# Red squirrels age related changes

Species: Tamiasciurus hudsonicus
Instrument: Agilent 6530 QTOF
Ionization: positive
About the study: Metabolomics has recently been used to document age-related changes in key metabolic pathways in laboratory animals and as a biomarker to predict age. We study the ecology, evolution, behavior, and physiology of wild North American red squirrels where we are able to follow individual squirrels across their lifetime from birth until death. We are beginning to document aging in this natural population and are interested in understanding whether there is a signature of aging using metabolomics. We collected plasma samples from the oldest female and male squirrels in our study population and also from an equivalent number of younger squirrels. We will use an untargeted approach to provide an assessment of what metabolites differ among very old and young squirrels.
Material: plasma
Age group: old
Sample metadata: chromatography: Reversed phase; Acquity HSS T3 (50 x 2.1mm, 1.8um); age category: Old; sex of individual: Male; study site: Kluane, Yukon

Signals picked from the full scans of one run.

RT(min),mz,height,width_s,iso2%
0.11,126.973,3.3e3,4,-
0.51,143.960,6.9e3,3,-
0.51,184.986,5.6e3,3,-
0.51,141.003,4.7e3,3,-
0.51,99.975,3.0e3,2,-
0.52,203.223,1.5e4,3,-
0.52,130.086,1.3e4,2,-
0.52,147.164,1.3e4,2,-
0.52,116.071,9.9e3,2,-
0.52,115.086,5.7e3,2,-
0.52,129.138,4.9e3,3,-
0.53,204.956,3.9e3,2,-
0.54,327.052,9.7e3,4,-
0.54,169.095,8.5e3,4,-
0.54,177.061,6.2e3,4,-
0.54,313.036,5.3e3,3,-
0.54,155.079,4.9e3,3,-
0.54,408.920,4.5e3,2,-
0.54,612.884,2.9e3,2,-
0.55,872.833,7.9e3,2,-
0.55,531.014,5.4e3,3,-
0.55,948.809,3.6e3,2,-
0.55,463.027,3.6e3,3,-
0.55,839.335,3.3e3,2,-
0.55,599.002,3.1e3,2,-
0.56,446.889,1.5e4,3,-
0.56,378.901,1.3e4,3,-
0.56,514.878,8.7e3,2,-
0.56,174.937,8.2e3,3,-
0.56,106.950,7.4e3,3,-
0.56,582.863,7.3e3,2,-
0.56,310.913,5.9e3,3,-
0.56,244.925,4.4e3,3,-
0.56,258.901,3.1e3,2,-
0.57,164.920,1.1e4,2,-
0.57,352.899,1.7e4,3,-
0.57,191.077,1.4e4,4,-
0.57,342.870,8.6e3,2,-
0.57,234.895,7.3e3,2,-
0.57,344.867,5.5e3,2,-
0.57,148.935,5.3e3,3,-
0.58,208.891,1.5e4,3,-
0.58,392.797,6.7e3,3,-
0.58,402.826,6.6e3,2,-
0.58,200.041,4.6e3,2,-
0.58,274.882,4.5e3,3,-
0.58,332.842,4.1e3,2,-
0.58,334.837,3.9e3,3,-
0.58,518.742,3.9e3,2,-
0.58,224.867,3.3e3,3,-
0.59,219.083,8.9e3,2,-
0.59,211.142,8.6e3,2,-
0.59,266.850,6.8e3,3,-
0.59,390.799,4.7e3,3,-
0.59,452.754,2.8e3,3,-
0.60,348.081,1.3e4,2,-
0.60,197.101,7.9e3,2,-
0.60,189.160,6.4e3,2,-
0.60,442.725,3.8e3,2,-
0.60,510.712,2.9e3,2,-
0.61,264.853,7.7e3,3,-
0.61,324.810,4.9e3,3,-
0.61,450.755,4.1e3,3,-
0.61,322.813,3.8e3,2,-
0.61,566.673,3.4e3,2,-
0.61,498.685,2.9e3,2,-
0.63,156.024,1.7e4,3,-
0.63,378.907,1.2e4,3,-
0.63,846.584,2.9e3,3,-
0.63,498.816,2.9e3,3,-
0.63,782.441,2.9e3,3,-
0.64,279.171,1.2e4,3,-
0.64,235.144,1.1e4,2,-
0.64,168.042,7.4e3,3,-
0.64,316.090,3.9e3,2,-
0.65,223.070,1.7e4,3,-
0.65,241.081,7.4e3,3,-
0.65,114.046,5.2e3,3,-
0.65,85.010,3.4e3,3,-
0.66,181.006,9.9e3,3,-
0.66,145.028,5.8e3,3,-
0.66,176.019,5.2e3,2,-
0.66,129.045,4.3e3,3,-
0.66,150.055,3.5e3,3,-
0.66,127.019,3.5e3,3,-
0.67,320.209,1.5e4,2,-
0.67,90.037,1.4e4,3,-
0.67,318.047,1.3e4,2,-
0.67,184.071,3.2e3,3,-
0.67,471.048,3.0e3,4,-
0.68,481.153,8.5e3,2,-
0.68,594.182,6.6e3,3,-
0.71,162.044,1.5e4,3,-
0.71,76.071,5.8e3,3,-
0.71,194.147,5.2e3,3,-
0.71,196.859,4.4e3,4,-
0.71,198.856,4.2e3,4,-
0.71,250.152,3.9e3,5,-
0.72,132.982,1.2e4,4,-
0.72,190.986,7.6e3,3,-
